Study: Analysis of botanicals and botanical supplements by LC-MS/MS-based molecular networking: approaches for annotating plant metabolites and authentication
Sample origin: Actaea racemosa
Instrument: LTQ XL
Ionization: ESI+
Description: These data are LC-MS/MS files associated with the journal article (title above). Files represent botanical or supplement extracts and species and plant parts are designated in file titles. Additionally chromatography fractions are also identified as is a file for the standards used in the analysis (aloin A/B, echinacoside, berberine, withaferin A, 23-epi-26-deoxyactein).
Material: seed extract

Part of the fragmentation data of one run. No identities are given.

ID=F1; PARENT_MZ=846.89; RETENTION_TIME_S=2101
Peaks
652.59[38%]
720.86[39%]
728.92[36%]
730.94[52%]
746.45[100%]
773.20[46%]
778.46[70%]
807.57[28%]
818.09[29%]
837.32[35%]

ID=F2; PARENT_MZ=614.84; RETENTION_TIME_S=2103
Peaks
255.07[3%]
372.80[4%]
380.66[9%]
382.94[11%]
486.68[11%]
488.73[74%]
496.81[30%]
498.81[100%]
546.74[89%]
556.85[15%]

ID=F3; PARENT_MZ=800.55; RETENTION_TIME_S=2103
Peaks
516.49[16%]
517.10[18%]
657.62[8%]
658.40[32%]
672.64[7%]
674.75[29%]
682.79[19%]
684.79[25%]
732.57[100%]
742.67[28%]

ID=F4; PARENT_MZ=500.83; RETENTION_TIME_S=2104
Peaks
256.88[11%]
258.88[5%]
266.84[10%]
372.77[21%]
374.86[44%]
380.78[9%]
382.85[88%]
384.86[100%]
432.80[77%]
443.05[9%]

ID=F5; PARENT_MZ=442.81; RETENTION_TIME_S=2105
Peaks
206.90[24%]
208.91[25%]
210.92[5%]
256.83[5%]
316.81[9%]
324.84[20%]
326.80[14%]
374.86[100%]
382.91[8%]
384.93[21%]

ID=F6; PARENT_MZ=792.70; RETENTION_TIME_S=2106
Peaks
558.76[8%]
606.84[6%]
608.58[6%]
664.62[17%]
666.70[44%]
674.60[31%]
676.71[49%]
724.53[100%]
732.70[15%]
734.71[32%]

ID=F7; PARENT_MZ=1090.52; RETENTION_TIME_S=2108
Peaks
780.73[5%]
954.54[7%]
962.43[8%]
964.59[17%]
972.72[5%]
974.62[4%]
980.12[100%]
981.03[18%]
1022.54[36%]
1032.24[7%]

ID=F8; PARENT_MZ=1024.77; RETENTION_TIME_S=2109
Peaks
648.88[16%]
741.55[6%]
780.69[38%]
782.59[64%]
790.48[38%]
792.63[33%]
956.47[100%]
966.54[10%]
994.61[7%]
1002.05[8%]

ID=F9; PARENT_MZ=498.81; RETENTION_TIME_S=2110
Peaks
254.86[6%]
256.90[6%]
264.95[5%]
266.84[4%]
370.89[6%]
372.85[43%]
380.87[36%]
382.88[100%]
430.82[67%]
440.95[6%]

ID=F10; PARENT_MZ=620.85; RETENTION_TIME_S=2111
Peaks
384.98[11%]
492.85[36%]
494.87[39%]
500.91[20%]
502.84[100%]
504.87[52%]
552.82[94%]
560.70[13%]
562.73[15%]
620.46[14%]

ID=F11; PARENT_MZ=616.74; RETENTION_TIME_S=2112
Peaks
256.91[7%]
380.86[6%]
382.91[17%]
384.81[8%]
488.82[26%]
490.80[74%]
498.70[49%]
500.80[90%]
548.63[100%]
558.86[15%]

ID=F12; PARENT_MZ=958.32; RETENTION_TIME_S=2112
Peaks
582.94[27%]
723.78[26%]
724.58[17%]
780.66[36%]
782.75[81%]
784.70[100%]
884.92[52%]
902.86[26%]
938.47[36%]
939.29[32%]

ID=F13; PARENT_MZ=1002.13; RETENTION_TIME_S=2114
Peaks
626.77[50%]
767.85[100%]
768.67[28%]
808.53[32%]
859.99[28%]
883.47[26%]
888.13[38%]
902.43[92%]
982.65[26%]
984.11[30%]

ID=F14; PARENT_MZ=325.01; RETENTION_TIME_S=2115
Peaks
196.77[2%]
198.90[8%]
206.97[83%]
208.82[100%]
256.85[81%]

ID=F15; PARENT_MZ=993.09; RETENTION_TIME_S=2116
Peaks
701.88[32%]
788.80[52%]
796.74[47%]
798.68[100%]
806.73[22%]
808.78[28%]
842.87[81%]
843.50[67%]
924.70[29%]
954.56[47%]

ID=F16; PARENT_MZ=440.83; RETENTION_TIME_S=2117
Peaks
206.91[39%]
208.89[17%]
254.84[2%]
256.83[2%]
314.85[11%]
322.98[14%]
324.87[25%]
372.77[100%]
380.88[2%]
382.95[21%]

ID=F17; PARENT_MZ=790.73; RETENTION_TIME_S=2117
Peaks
548.86[10%]
558.79[8%]
606.76[9%]
662.77[17%]
664.74[61%]
672.70[52%]
674.67[61%]
722.64[100%]
730.65[14%]
732.73[41%]

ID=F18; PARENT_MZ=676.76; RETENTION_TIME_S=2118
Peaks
442.95[6%]
490.78[6%]
548.78[22%]
550.63[49%]
556.84[6%]
558.68[44%]
560.83[45%]
608.75[100%]
616.82[9%]
618.72[17%]

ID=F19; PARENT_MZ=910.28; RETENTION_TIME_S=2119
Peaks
626.89[100%]
627.83[7%]
768.03[73%]
768.87[13%]
817.80[4%]
831.93[2%]
836.88[4%]
880.84[3%]
890.28[5%]
909.93[4%]

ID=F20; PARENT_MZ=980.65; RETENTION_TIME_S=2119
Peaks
746.34[20%]
784.61[61%]
786.73[100%]
794.67[62%]
796.60[77%]
802.64[13%]
804.72[25%]
832.72[20%]
907.09[15%]
936.55[15%]

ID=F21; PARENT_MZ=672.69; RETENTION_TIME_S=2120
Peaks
438.72[6%]
440.97[10%]
488.89[9%]
544.78[8%]
546.78[64%]
554.87[27%]
556.79[94%]
604.67[100%]
614.84[19%]
643.09[26%]

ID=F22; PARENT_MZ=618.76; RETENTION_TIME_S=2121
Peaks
382.99[9%]
384.91[22%]
490.84[31%]
492.89[50%]
498.80[16%]
500.78[75%]
502.68[59%]
550.72[100%]
558.75[7%]
560.76[17%]

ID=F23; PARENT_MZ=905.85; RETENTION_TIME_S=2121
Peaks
763.86[2%]
831.89[65%]
832.60[100%]
846.81[2%]
866.69[21%]
867.59[2%]
885.46[2%]
887.68[2%]
888.74[3%]
890.42[2%]

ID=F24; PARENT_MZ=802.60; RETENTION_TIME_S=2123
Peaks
666.83[4%]
674.82[10%]
676.67[26%]
684.60[17%]
686.83[21%]
734.65[100%]
742.63[3%]
744.73[22%]
772.22[4%]
773.02[4%]

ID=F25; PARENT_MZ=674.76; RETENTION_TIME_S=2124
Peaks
430.89[4%]
440.74[10%]
490.72[4%]
546.71[13%]
548.76[54%]
556.74[42%]
558.79[71%]
606.65[100%]
614.60[5%]
616.70[12%]

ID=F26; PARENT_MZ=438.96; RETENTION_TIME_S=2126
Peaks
196.83[1%]
206.95[55%]
254.92[7%]
264.82[2%]
312.91[14%]
319.04[1%]
322.92[36%]
370.89[100%]
380.75[29%]
409.38[2%]

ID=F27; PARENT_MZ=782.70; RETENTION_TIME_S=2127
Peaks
432.73[4%]
546.74[7%]
548.78[19%]
550.78[9%]
608.81[3%]
662.73[9%]
664.65[79%]
666.73[100%]
722.75[16%]
724.71[40%]

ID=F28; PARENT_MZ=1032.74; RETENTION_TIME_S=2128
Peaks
780.69[22%]
788.76[16%]
790.72[25%]
798.73[11%]
800.80[10%]
838.26[27%]
932.52[35%]
964.53[100%]
1002.50[16%]
1003.60[10%]

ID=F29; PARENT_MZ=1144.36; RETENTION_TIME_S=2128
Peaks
782.66[29%]
784.78[32%]
786.92[22%]
792.70[25%]
1016.61[42%]
1018.40[100%]
1026.57[54%]
1028.44[66%]
1066.51[24%]
1124.40[34%]

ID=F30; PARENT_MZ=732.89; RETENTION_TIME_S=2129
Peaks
382.81[5%]
490.88[9%]
498.86[12%]
500.74[11%]
604.81[17%]
606.62[74%]
614.63[39%]
616.78[80%]
664.67[100%]
674.80[18%]

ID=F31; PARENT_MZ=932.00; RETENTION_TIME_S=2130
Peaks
648.92[100%]
789.73[44%]
790.42[34%]
857.66[2%]
872.91[3%]
873.82[2%]
893.51[2%]
903.12[2%]
914.62[2%]
917.03[5%]

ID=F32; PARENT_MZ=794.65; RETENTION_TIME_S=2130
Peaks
550.81[7%]
608.75[7%]
666.62[25%]
668.71[41%]
676.69[42%]
678.63[51%]
726.75[100%]
734.65[18%]
736.66[34%]
780.20[30%]

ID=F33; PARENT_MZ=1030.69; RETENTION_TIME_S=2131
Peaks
778.74[17%]
784.78[23%]
786.64[28%]
788.68[26%]
794.69[15%]
796.80[17%]
962.50[100%]
972.65[6%]
1002.06[31%]
1015.64[6%]

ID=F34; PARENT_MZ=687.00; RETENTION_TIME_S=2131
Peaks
490.81[7%]
550.74[9%]
558.66[25%]
560.80[63%]
566.61[8%]
568.83[46%]
570.81[36%]
618.71[100%]
628.71[11%]
672.74[11%]

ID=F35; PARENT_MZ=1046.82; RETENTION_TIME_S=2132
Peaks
784.71[10%]
794.74[6%]
802.71[6%]
804.56[7%]
852.83[100%]
946.90[90%]
978.61[42%]
988.36[9%]
1007.70[13%]
1027.41[10%]

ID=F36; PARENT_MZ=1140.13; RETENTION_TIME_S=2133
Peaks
1014.48[43%]
1039.18[56%]
1040.30[56%]
1061.50[35%]
1062.54[55%]
1065.80[31%]
1100.67[43%]
1111.05[33%]
1120.40[100%]
1121.27[39%]

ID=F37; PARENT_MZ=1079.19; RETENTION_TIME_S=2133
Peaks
952.44[100%]
962.53[40%]
1010.49[91%]
1011.70[25%]
1039.39[48%]
1055.19[19%]
1058.98[23%]
1059.85[29%]
1061.56[20%]
1064.16[36%]

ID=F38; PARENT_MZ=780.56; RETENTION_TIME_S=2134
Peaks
430.92[5%]
546.81[11%]
548.75[11%]
604.80[3%]
606.76[5%]
662.64[40%]
664.60[100%]
720.60[9%]
722.62[31%]
765.49[2%]

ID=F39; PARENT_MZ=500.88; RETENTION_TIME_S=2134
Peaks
256.94[10%]
258.94[7%]
266.85[12%]
372.93[22%]
374.87[61%]
380.93[11%]
382.79[99%]
384.81[100%]
432.72[98%]
442.97[14%]

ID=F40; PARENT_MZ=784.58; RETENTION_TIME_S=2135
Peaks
548.73[12%]
550.89[20%]
552.75[7%]
608.64[6%]
664.67[15%]
666.63[99%]
668.70[100%]
724.65[22%]
726.63[46%]
769.32[6%]

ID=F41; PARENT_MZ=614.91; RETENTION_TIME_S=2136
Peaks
264.76[4%]
380.91[11%]
382.91[11%]
430.81[4%]
486.85[11%]
488.81[76%]
496.87[31%]
498.74[100%]
546.73[92%]
556.81[16%]

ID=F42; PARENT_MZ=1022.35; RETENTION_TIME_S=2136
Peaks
778.82[35%]
780.61[59%]
784.72[9%]
786.63[30%]
788.65[60%]
790.65[37%]
954.47[100%]
964.42[11%]
1002.56[5%]
1003.35[4%]

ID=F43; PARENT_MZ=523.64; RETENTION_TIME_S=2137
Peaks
408.12[21%]
408.74[9%]
442.08[6%]
481.74[100%]
482.62[75%]
488.62[11%]
496.09[10%]
499.39[20%]
505.11[20%]
523.75[42%]

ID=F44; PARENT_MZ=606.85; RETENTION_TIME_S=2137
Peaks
254.97[2%]
256.94[5%]
370.84[3%]
372.89[9%]
374.84[6%]
486.91[5%]
488.79[59%]
490.79[100%]
546.77[3%]
548.77[15%]

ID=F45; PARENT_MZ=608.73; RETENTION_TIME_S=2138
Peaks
256.81[9%]
258.84[4%]
372.79[8%]
374.96[14%]
376.94[5%]
488.77[15%]
490.81[100%]
492.67[100%]
548.84[7%]
550.68[19%]

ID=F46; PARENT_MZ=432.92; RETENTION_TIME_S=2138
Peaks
196.80[25%]
198.75[42%]
200.93[13%]
256.90[21%]
258.97[10%]
312.90[11%]
314.91[94%]
316.82[100%]
372.82[33%]
374.82[85%]

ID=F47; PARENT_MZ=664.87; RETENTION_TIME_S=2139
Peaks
428.88[3%]
430.81[13%]
432.87[10%]
488.65[3%]
490.76[3%]
544.79[3%]
546.76[53%]
548.62[100%]
604.69[5%]
606.76[23%]

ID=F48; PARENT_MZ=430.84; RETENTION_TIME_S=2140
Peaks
196.81[33%]
198.83[20%]
254.82[11%]
256.91[13%]
312.78[40%]
314.80[100%]
370.81[15%]
372.83[71%]

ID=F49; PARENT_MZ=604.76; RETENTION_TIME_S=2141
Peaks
254.93[6%]
256.83[3%]
370.74[6%]
372.95[10%]
486.76[27%]
488.89[100%]
536.83[2%]
546.67[14%]
574.57[1%]

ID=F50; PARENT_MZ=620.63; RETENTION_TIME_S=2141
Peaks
386.95[8%]
388.93[11%]
492.86[9%]
494.87[9%]
500.90[9%]
502.81[41%]
504.79[100%]
552.77[20%]
560.84[5%]
562.75[14%]

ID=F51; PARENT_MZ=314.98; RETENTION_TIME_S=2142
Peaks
196.83[68%]
198.84[100%]
254.78[12%]
256.98[37%]

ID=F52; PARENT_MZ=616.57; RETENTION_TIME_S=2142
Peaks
380.96[13%]
382.90[13%]
384.81[11%]
488.85[26%]
490.78[73%]
498.80[50%]
500.87[77%]
548.72[100%]
558.74[14%]
597.00[11%]

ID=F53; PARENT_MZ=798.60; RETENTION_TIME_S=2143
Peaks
564.71[16%]
566.76[8%]
672.71[19%]
678.70[7%]
680.60[64%]
682.69[100%]
730.73[54%]
738.64[13%]
740.63[43%]
783.63[10%]

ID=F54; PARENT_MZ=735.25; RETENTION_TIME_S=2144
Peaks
598.88[23%]
608.72[35%]
616.87[39%]
618.66[35%]
666.69[100%]
677.55[29%]
691.74[26%]
705.79[36%]
720.25[56%]
723.59[77%]

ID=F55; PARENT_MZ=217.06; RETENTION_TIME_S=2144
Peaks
80.66[100%]
90.76[16%]
96.69[1%]
98.73[3%]
148.84[13%]
158.77[7%]
217.27[7%]

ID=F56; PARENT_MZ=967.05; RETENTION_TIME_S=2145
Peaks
773.39[96%]
792.60[27%]
830.66[35%]
867.34[100%]
898.68[23%]
920.52[21%]
944.01[25%]
949.76[22%]
955.00[24%]
966.88[88%]

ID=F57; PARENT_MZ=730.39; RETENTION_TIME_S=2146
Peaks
537.01[44%]
672.40[65%]
686.69[70%]
694.54[53%]
701.55[77%]
711.82[61%]
716.12[100%]
718.06[78%]
718.87[41%]
730.62[90%]

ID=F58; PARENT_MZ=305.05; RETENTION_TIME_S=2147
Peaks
90.90[18%]
98.73[1%]
136.05[1%]
212.24[100%]
213.36[14%]
236.82[16%]
246.21[1%]
260.96[10%]
263.85[6%]
305.30[30%]

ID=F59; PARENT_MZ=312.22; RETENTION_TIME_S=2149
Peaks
224.84[1%]
256.34[1%]
268.11[2%]
268.95[2%]
270.10[25%]
270.82[100%]
271.86[45%]
287.76[2%]
288.92[9%]
289.72[3%]

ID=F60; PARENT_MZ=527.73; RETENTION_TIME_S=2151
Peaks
431.46[2%]
446.07[11%]
449.38[2%]
467.29[3%]
485.86[13%]
486.85[100%]
491.37[2%]
504.53[7%]
509.39[2%]
527.62[2%]
